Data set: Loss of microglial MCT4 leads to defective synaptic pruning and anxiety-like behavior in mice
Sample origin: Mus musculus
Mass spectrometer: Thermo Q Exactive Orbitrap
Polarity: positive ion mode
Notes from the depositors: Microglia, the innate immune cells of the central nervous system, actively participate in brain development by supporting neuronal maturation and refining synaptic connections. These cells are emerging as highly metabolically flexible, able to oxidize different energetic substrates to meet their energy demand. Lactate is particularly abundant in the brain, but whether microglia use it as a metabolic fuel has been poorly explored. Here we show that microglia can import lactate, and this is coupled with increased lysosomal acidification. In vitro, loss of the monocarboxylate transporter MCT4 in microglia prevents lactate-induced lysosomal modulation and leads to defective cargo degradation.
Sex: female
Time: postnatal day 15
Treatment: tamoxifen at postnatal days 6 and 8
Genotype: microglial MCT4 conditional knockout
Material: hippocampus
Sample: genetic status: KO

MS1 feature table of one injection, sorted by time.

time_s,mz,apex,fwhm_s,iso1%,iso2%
76,286.855,3.6e4,6,-,-
76,85.029,3.0e4,9,-,-
77,277.965,6.1e4,11,-,-
77,190.993,4.4e4,17,-,-
77,90.009,1.8e5,4,-,-
77,100.039,4.7e4,15,-,-
77,120.966,3.3e4,2,-,-
77,124.051,3.0e4,8,-,-
77,246.862,2.9e4,6,-,-
77,70.065,2.4e4,2,-,-
77,323.888,7.2e4,23,-,-
77,142.978,3.6e4,6,-,-
77,100.024,3.0e4,3,-,-
78,70.514,6.4e4,15,-,-
78,111.055,3.6e4,7,-,-
78,151.112,2.6e4,2,-,-
78,152.057,3.3e4,6,-,-
78,131.969,3.2e4,5,-,-
78,386.047,3.2e4,5,-,-
78,135.970,2.7e4,5,-,-
78,165.091,2.5e4,3,-,-
79,132.066,4.0e4,10,-,-
79,167.977,3.6e4,9,-,-
79,253.910,3.4e4,6,-,-
79,107.529,3.1e4,1,-,-
79,87.055,2.9e4,4,-,-
79,81.015,7.0e4,3,-,-
79,288.942,3.5e4,8,-,-
79,145.990,2.3e4,3,-,-
79,105.520,3.6e4,5,-,-
80,141.965,3.4e4,8,-,-
80,326.874,3.1e4,6,-,-
80,307.585,3.4e4,8,-,-
80,174.977,2.6e4,4,-,-
80,90.008,1.2e5,1,-,-
80,77.001,3.0e4,4,-,-
80,113.036,2.9e4,2,-,-
81,151.076,3.6e4,2,-,-
81,153.128,3.1e4,2,-,-
81,158.045,2.5e4,2,-,-
